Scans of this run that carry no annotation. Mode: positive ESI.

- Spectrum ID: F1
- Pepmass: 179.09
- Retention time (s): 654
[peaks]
110.0714, 2
111.0922, 3
120.0557, 3
136.0870, 3
137.0821, 100
138.1021, 4
161.0819, 3
162.1028, 4
179.0925, 20

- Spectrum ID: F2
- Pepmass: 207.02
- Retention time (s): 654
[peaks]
115.9642, 100
116.9721, 6
133.9745, 16
137.0820, 2
165.9907, 6
184.0013, 9
192.1463, 17

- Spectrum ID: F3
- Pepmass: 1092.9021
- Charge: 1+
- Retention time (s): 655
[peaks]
171.0140, 24
213.0058, 34
214.9851, 22
229.0008, 100
247.0114, 31
267.0899, 21
281.1039, 33
325.0776, 21
601.4848, 96
769.6714, 67

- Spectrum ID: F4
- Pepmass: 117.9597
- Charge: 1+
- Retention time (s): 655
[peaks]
100.1124, 100
117.9595, 7

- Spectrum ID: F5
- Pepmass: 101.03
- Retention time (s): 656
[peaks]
101.0349, 84
101.0713, 100
101.1076, 17

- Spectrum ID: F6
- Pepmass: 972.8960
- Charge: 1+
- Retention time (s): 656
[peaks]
197.0112, 16
198.9913, 7
210.9898, 7
213.0054, 27
214.9848, 32
229.0008, 100
232.9956, 13
247.0128, 23
435.2772, 16
937.8586, 79

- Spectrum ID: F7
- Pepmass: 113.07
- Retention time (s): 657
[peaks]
113.0600, 14
113.0712, 75
113.0837, 16
113.0904, 100
113.1074, 100

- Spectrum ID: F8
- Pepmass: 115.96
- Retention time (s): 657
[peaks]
111.0229, 100

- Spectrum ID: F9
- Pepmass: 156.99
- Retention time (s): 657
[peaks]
111.0746, 3
111.0917, 3
115.9642, 100
133.9748, 19
139.1116, 4

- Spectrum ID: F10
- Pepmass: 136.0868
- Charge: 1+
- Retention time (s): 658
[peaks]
107.0606, 2
108.0555, 1
108.0891, 1
109.0108, 2
109.0762, 32
119.0605, 8
121.0641, 1
136.0867, 100

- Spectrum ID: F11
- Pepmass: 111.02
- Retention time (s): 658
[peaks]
106.0149, 100

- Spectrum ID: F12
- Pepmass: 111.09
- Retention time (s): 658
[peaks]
102.9566, 1
106.0151, 1
111.0918, 100

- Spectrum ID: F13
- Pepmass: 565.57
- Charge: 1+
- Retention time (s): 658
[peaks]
281.2944, 22
282.2786, 94
299.3054, 14
309.3256, 24
310.3098, 100
327.3362, 14

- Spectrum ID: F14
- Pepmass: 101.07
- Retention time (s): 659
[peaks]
101.0349, 67
101.0713, 100
101.1077, 18

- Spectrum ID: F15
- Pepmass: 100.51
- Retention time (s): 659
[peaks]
100.0398, 3
100.0509, 11
100.0760, 100
100.1123, 6
100.9565, 1

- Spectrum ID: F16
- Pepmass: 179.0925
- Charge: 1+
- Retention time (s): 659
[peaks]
110.0714, 3
120.0559, 4
136.0871, 3
137.0820, 100
138.1027, 3
161.0819, 3
162.1023, 3
179.0927, 20

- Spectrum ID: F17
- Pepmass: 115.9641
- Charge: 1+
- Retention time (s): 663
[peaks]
100.8817, 22
115.9642, 100

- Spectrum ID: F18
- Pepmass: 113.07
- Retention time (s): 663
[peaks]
113.0598, 18
113.0713, 70
113.0904, 100
113.1075, 84

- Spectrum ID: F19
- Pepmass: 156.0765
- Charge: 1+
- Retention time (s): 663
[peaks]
110.0715, 100
114.0663, 13
139.0738, 24
156.0784, 8

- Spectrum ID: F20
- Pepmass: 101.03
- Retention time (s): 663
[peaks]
101.0349, 92
101.0713, 100
101.0792, 16
101.1077, 21

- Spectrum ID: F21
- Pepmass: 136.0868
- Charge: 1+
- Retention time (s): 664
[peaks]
107.0604, 1
109.0107, 4
109.0762, 26
119.0602, 8
119.9454, 1
121.0641, 2
136.0867, 100

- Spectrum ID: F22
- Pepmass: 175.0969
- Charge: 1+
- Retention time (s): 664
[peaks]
100.8865, 5
102.0724, 6
107.0603, 8
130.0331, 7
134.0711, 38
135.0791, 13
148.0867, 33
158.0706, 9
175.0974, 100

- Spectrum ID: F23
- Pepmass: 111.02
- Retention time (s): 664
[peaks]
106.0152, 100

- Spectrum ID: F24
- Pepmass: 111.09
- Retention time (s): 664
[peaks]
102.9566, 2
111.0918, 100

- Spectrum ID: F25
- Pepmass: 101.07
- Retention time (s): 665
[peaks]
101.0348, 80
101.0713, 100
101.1077, 28

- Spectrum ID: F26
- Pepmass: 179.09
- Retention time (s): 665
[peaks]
110.0716, 3
120.0557, 4
136.0870, 2
137.0820, 100
138.1022, 4
162.1026, 3
179.0926, 21

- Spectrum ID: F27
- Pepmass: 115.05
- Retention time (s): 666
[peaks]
115.0502, 81
115.0756, 15
115.0869, 35
115.0949, 100
115.1231, 12

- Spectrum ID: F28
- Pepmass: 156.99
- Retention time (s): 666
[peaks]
111.0746, 5
115.9642, 100
133.9745, 19

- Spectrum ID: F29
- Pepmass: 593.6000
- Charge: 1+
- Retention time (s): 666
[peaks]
309.3257, 22
310.3097, 100
327.3359, 12

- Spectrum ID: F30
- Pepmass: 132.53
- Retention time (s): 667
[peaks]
101.0111, 9
105.0700, 6
107.0126, 3
112.0359, 6
113.9635, 7
115.0868, 3
115.9639, 11
116.9728, 3
117.9597, 100
118.9677, 27

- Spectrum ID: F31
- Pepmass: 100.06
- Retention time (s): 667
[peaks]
100.0402, 4
100.0509, 18
100.0760, 100
100.1124, 11

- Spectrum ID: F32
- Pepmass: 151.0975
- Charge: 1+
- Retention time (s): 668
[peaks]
107.0858, 9
109.0647, 3
109.0762, 8
109.1013, 3
110.0715, 46
111.0793, 69
124.0870, 14
133.1010, 2
134.0712, 12
151.0976, 100

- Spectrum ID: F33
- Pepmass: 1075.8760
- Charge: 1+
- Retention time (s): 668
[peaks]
171.0135, 26
197.0115, 23
213.0061, 25
214.9853, 42
229.0009, 100
230.0018, 26
232.9959, 24
601.4894, 29
602.4875, 36
770.6823, 30

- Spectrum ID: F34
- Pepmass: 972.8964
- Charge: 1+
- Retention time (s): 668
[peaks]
197.0112, 18
198.9911, 5
213.0059, 34
214.9857, 35
229.0012, 100
230.9808, 5
232.9958, 10
247.0118, 28
435.2766, 18
937.8603, 90

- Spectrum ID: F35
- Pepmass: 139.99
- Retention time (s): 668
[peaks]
116.9720, 100
122.0713, 24
123.0552, 3
123.0918, 4
139.9879, 3

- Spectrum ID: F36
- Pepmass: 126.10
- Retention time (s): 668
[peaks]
109.0762, 45
111.0556, 1
111.0794, 1
126.1026, 100

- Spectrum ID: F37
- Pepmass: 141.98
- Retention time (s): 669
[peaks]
100.0509, 100
100.0872, 10
100.9569, 11
101.0712, 5
113.9639, 16
118.9674, 98
125.1073, 6
141.9836, 5

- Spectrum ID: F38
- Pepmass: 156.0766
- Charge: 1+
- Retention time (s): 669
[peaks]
110.0715, 100
114.0663, 14
139.0741, 20

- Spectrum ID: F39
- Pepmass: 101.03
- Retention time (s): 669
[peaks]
101.0349, 93
101.0713, 100
101.1077, 20

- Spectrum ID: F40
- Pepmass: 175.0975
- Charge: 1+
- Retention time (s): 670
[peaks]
107.9669, 41
108.0559, 14
134.0710, 37
135.0664, 100
136.0741, 79
149.0819, 46
159.0659, 9

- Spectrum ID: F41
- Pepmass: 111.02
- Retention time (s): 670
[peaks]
102.9563, 38
106.0148, 100

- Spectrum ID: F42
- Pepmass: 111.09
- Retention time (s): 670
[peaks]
102.9564, 1
106.0149, 2
111.0918, 100

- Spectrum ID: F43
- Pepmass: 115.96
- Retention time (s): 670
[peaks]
115.9641, 11
116.0163, 8
116.1071, 26
116.1436, 100

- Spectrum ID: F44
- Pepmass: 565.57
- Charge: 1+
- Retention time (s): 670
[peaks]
281.2943, 23
282.2784, 93
299.3047, 11
309.3254, 21
310.3097, 100
327.3371, 9

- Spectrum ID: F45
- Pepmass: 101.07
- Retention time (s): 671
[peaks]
101.0348, 74
101.0713, 100
101.0792, 16
101.1075, 26

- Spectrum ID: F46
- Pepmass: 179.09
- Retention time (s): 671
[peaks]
110.0715, 3
120.0557, 4
136.0871, 3
137.0820, 100
138.1026, 5
161.0819, 3
162.1024, 3
179.0927, 20

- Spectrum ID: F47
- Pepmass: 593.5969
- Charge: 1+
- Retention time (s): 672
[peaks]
309.3258, 23
310.3098, 100
327.3363, 13

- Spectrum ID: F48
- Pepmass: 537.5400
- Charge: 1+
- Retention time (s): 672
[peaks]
281.2945, 23
282.2785, 100
299.0612, 3
299.3051, 14
300.0616, 3

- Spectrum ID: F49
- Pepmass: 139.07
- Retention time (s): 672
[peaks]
111.0800, 5
111.0920, 5
112.0872, 8
113.9640, 8
115.9643, 23
116.9720, 100
121.0285, 28
121.1012, 21
122.0715, 54
122.0794, 8

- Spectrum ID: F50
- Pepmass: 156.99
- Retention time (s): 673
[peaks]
111.0746, 3
115.9642, 100
116.9725, 4
133.9746, 21

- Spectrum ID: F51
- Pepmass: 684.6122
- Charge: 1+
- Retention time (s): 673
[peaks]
109.1015, 32
111.1168, 7
123.1169, 14
137.1319, 5
239.2363, 20
267.2672, 6
383.3150, 100
411.3454, 70
579.5343, 44
616.5797, 14

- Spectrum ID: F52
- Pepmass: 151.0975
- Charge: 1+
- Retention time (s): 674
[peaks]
107.0857, 9
109.0649, 3
109.0764, 8
109.1015, 3
110.0715, 47
111.0793, 69
123.0803, 2
124.0869, 13
134.0712, 10
151.0976, 100

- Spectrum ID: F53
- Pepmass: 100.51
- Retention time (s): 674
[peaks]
100.0397, 2
100.0510, 13
100.0760, 100
100.1122, 6
100.9568, 1

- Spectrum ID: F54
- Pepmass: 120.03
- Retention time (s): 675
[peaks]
105.0702, 100

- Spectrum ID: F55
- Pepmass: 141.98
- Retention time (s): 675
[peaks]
100.0509, 88
100.0872, 9
100.9568, 9
101.0712, 4
113.9637, 14
118.9675, 100
125.1073, 5
141.9827, 4

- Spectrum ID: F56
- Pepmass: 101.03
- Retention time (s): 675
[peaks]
101.0348, 85
101.0713, 100
101.0791, 13
101.1077, 17

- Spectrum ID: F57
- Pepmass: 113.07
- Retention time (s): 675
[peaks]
109.0531, 4
113.0714, 100

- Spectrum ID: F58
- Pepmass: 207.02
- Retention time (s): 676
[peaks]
115.9642, 100
116.9722, 6
133.9746, 20
156.9906, 3
165.9904, 6
184.0014, 11
192.1463, 9

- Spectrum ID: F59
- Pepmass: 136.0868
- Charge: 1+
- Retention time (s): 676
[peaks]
107.0605, 1
109.0109, 2
109.0763, 29
119.0605, 7
121.0892, 1
136.0868, 100

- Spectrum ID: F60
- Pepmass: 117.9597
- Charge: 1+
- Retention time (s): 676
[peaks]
100.1125, 100
117.9597, 14

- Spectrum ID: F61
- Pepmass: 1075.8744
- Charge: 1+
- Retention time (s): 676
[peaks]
171.0132, 19
197.0118, 22
213.0062, 33
214.9857, 29
229.0011, 100
247.0119, 22
281.1053, 18
325.0774, 15
601.4867, 42
769.6721, 26

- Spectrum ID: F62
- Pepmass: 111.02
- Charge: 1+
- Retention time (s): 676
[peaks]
106.0147, 100

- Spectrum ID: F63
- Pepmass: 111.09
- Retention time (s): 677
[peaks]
102.9563, 2
106.0150, 1
111.0919, 100

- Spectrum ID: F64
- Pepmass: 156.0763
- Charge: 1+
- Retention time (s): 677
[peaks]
110.0715, 100
114.0661, 12
115.0505, 2
139.0739, 17
156.0789, 10

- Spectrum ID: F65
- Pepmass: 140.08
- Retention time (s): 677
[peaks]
116.9720, 100
122.0713, 21
123.0554, 2
123.0915, 5
140.0816, 34

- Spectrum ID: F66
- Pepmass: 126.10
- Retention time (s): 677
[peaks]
102.9564, 1
109.0762, 41
111.0792, 2
112.0632, 2
126.1025, 100

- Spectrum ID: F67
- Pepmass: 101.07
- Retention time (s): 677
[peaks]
101.0349, 67
101.0713, 100
101.0792, 13
101.1077, 23

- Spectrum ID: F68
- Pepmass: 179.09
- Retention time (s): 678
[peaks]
110.0713, 3
120.0560, 4
136.0868, 2
137.0820, 100
138.0658, 2
138.1024, 4
155.9746, 2
161.0821, 3
162.1023, 3
179.0926, 21

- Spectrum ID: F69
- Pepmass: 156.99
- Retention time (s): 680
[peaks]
111.0745, 4
115.9642, 100
133.9745, 18

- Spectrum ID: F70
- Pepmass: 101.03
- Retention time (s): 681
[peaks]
101.0349, 91
101.0713, 100
101.0791, 13
101.1076, 16

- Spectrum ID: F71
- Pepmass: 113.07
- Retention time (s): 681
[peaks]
102.9542, 5
113.0713, 100

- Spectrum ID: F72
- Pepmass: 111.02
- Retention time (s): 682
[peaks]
102.9562, 100
106.0151, 88

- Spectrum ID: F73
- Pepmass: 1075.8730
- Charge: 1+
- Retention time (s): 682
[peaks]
171.0138, 23
197.0112, 17
213.0061, 38
214.9856, 26
229.0012, 100
247.0125, 30
281.1040, 19
325.0770, 15
601.4852, 50
769.6796, 19

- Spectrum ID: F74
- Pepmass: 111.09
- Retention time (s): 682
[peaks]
102.9565, 2
106.0150, 2
111.0919, 100

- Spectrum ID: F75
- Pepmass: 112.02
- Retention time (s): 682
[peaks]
100.9571, 100
104.9516, 45

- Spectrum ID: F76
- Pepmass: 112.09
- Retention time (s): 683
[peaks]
100.5103, 2
100.9572, 1
112.0872, 100

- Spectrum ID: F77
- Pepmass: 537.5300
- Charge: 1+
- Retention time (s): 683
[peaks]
281.2946, 22
282.2786, 100
299.0612, 3
299.3051, 14
300.0620, 2

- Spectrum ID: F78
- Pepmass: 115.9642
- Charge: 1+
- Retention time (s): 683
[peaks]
115.9644, 52
116.0160, 9
116.1072, 38
116.1433, 100

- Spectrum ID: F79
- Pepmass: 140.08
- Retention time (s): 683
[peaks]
116.9720, 100
122.0714, 17
123.0555, 2
123.0915, 3
140.0817, 27

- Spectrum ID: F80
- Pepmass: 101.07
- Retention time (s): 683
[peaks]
101.0349, 71
101.0713, 100
101.1076, 21

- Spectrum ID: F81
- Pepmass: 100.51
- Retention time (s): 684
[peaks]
100.0397, 5
100.0509, 17
100.0760, 100
100.1125, 8
100.9572, 2

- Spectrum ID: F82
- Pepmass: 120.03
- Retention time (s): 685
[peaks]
102.9101, 11
105.0701, 100
115.9640, 12

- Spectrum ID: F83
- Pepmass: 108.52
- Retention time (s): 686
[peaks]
108.0561, 58
108.0810, 100

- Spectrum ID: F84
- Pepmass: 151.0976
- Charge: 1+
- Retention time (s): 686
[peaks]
105.0700, 3
107.0856, 12
109.0650, 2
109.0763, 8
109.1012, 2
110.0715, 47
111.0793, 74
124.0869, 13
134.0711, 9
151.0976, 100

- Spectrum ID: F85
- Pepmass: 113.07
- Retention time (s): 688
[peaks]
108.0116, 5
113.0713, 100

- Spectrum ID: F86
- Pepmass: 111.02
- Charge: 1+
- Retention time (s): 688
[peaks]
102.9565, 78
106.0151, 100

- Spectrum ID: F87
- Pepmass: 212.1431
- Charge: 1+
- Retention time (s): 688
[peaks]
119.0603, 5
120.0810, 27
170.1893, 6
181.1006, 31
197.1317, 4
212.1429, 100

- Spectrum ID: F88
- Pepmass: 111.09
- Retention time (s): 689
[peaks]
102.9566, 1
106.0152, 1
111.0919, 100

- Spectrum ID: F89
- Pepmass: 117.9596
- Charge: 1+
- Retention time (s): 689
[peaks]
100.1124, 100
115.9644, 13

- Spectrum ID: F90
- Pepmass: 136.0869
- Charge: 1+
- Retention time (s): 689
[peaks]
107.0605, 5
109.0108, 2
109.0763, 32
119.0605, 7
121.0639, 1
121.0890, 1
136.0867, 100

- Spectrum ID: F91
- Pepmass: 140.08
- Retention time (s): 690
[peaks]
116.9720, 100
122.0714, 20
123.0554, 3
123.0916, 3
126.9675, 2
140.0815, 33

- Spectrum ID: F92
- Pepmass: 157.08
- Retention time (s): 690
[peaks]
115.0870, 3
115.9643, 100
133.9746, 20
139.0691, 2
139.1122, 2
157.0836, 92

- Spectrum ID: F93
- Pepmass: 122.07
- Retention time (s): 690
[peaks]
103.9556, 1
105.0450, 4
107.0480, 1
107.0733, 4
122.0714, 100

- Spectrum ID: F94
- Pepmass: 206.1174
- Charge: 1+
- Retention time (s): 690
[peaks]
123.0441, 13
124.0870, 3
148.0864, 4
149.0595, 10
161.0959, 3
164.1063, 3
165.0908, 8
165.1130, 4
189.0907, 18
206.1172, 100

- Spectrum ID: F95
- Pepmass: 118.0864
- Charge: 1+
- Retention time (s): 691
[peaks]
100.1124, 81
101.0598, 4
118.0864, 100

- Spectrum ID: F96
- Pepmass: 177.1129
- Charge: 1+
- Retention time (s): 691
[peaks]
135.0318, 49
135.9260, 3
136.0864, 6
137.0947, 3
144.1532, 3
144.8237, 2
149.0233, 10
150.0664, 3
177.1131, 100

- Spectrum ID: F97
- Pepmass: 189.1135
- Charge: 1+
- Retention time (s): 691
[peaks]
107.0606, 39
118.9497, 1
120.9649, 1
121.9730, 2
148.0867, 59
172.0866, 4
189.1133, 100

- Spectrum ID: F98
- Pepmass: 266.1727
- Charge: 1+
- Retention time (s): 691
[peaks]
142.8315, 6
166.0975, 13
238.0522, 7
266.1720, 100

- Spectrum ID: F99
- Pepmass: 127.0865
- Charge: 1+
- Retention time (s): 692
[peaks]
109.0763, 36
109.1016, 4
110.0603, 5
116.9720, 4
127.0868, 100

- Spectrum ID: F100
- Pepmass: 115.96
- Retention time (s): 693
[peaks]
110.9588, 100

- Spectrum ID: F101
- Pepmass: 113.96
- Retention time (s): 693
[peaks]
100.0061, 33
104.9539, 2
108.9584, 12
109.0116, 2
113.9638, 100

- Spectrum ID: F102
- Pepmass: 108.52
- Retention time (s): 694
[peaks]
108.0810, 100

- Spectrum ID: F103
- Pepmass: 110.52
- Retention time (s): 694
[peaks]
102.9562, 87
106.0152, 100

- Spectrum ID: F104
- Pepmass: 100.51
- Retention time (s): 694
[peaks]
100.0760, 100
100.1124, 28
100.9573, 25

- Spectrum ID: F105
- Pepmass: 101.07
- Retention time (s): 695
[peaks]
100.0990, 1
100.9572, 9
101.0611, 13
101.0712, 100
101.1159, 2

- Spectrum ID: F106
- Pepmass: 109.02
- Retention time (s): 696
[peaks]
105.9552, 100

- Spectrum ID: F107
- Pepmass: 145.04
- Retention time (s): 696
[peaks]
103.9558, 11
104.0089, 5
121.9662, 76
122.0193, 100

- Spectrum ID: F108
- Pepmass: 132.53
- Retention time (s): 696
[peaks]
100.0150, 6
100.9572, 4
101.0113, 7
105.0703, 3
113.9638, 11
115.9642, 11
117.9596, 100
118.9601, 3
118.9677, 22
122.0193, 32

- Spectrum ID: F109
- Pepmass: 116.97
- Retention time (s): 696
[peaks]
100.1125, 25
111.2191, 4
113.9638, 100
116.9726, 59

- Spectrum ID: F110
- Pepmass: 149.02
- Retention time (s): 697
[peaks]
105.0335, 18
107.9508, 8
121.0286, 17
121.1012, 2
121.9661, 5
125.9608, 6
130.9662, 13
131.0491, 4
132.9644, 2
149.0231, 100

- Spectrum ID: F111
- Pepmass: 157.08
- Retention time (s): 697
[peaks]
113.9637, 5
115.9644, 100
116.9721, 2
126.9555, 10
133.9501, 5
133.9668, 2
133.9760, 16
144.9656, 3
151.9599, 3
157.0835, 20

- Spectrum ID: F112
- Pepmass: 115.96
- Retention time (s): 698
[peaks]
113.9640, 100

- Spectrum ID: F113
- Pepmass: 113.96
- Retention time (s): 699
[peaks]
108.9586, 2
113.9638, 100

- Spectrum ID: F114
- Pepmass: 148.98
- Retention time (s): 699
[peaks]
105.0336, 47
107.9507, 43
115.9701, 5
121.0285, 36
121.1012, 5
121.9660, 5
125.9610, 27
130.9663, 74
131.0491, 7
148.9769, 100

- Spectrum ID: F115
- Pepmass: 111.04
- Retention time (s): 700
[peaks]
106.0148, 100
109.1490, 67

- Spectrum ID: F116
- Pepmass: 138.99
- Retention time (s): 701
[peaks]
113.9638, 32
115.9702, 100
116.9720, 27
121.0283, 14
121.0395, 4
121.1013, 5
131.9740, 7

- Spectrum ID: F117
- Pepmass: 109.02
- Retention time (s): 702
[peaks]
109.0652, 42
109.0764, 34
109.1014, 100

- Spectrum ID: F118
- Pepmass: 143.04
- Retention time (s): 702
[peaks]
101.0711, 7
101.9500, 7
102.0132, 14
113.9639, 12
114.9655, 19
117.9662, 7
118.9683, 5
119.9612, 5
120.0237, 100
132.9773, 6

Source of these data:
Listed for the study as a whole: Homo sapiens, Felis catus
MS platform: qExactive
Extract: 70% methanol swab extract
Method: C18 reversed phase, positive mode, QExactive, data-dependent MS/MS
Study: Fermentation Festival Samples GNPS
Tags: Fermentation
